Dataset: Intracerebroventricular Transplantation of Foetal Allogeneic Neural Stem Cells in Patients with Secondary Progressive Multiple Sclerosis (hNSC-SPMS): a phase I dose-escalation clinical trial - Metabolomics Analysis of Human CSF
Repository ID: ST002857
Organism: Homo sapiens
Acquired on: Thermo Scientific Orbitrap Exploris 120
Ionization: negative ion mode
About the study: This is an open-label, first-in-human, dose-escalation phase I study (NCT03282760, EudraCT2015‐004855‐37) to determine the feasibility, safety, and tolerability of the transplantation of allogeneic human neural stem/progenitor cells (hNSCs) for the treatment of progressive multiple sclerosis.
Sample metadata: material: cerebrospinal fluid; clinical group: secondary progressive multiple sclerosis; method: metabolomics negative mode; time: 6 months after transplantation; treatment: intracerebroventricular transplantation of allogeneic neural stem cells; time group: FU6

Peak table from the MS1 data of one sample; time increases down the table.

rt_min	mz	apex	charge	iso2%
2.10	179.0714	1.4e6	-	-
2.10	417.3406	2.6e5	-	-
2.10	65.0145	2.3e5	-	-
2.10	521.1372	1.7e5	-	-
2.10	205.0870	1.6e5	-	-
2.10	864.5759	1.4e5	-	-
2.10	465.3072	1.1e5	-	-
2.10	814.5605	1.1e5	-	-
2.10	324.2181	1.0e5	-	-
2.10	421.2628	8.3e4	-	-
2.10	470.2610	7.2e4	-	-
2.10	311.2228	6.9e4	-	-
2.10	187.0976	6.7e4	-	-
2.10	377.0581	1.5e6	-	-
2.10	519.3907	1.2e6	1	-
2.10	335.1173	5.1e5	-	-
2.10	367.2154	4.4e5	-	-
2.10	383.1748	4.0e5	-	-
2.10	136.8917	4.0e5	-	-
2.10	352.2018	3.8e5	1	-
2.10	371.1383	3.3e5	-	-
2.10	306.1968	3.3e5	1	-
2.10	449.2944	2.7e5	-	-
2.10	357.2282	2.2e5	-	-
2.10	367.0294	2.1e5	-	-
2.10	669.1207	2.1e5	-	-
2.10	135.8948	1.8e5	-	-
2.10	792.5548	1.6e5	-	-
2.10	284.2676	1.4e5	-	-
2.10	403.2520	1.0e5	-	-
2.10	894.1569	1.0e5	-	-
2.10	430.1817	9.3e4	-	-
2.10	155.8742	8.7e4	-	-
2.10	509.3619	8.1e4	-	-
2.10	730.1427	8.1e4	-	-
2.10	449.3125	7.3e4	-	-
2.10	366.2220	1.2e6	1	-
2.10	157.1234	5.8e5	-	-
2.10	468.2900	3.5e5	-	-
2.10	596.1018	3.4e5	-	-
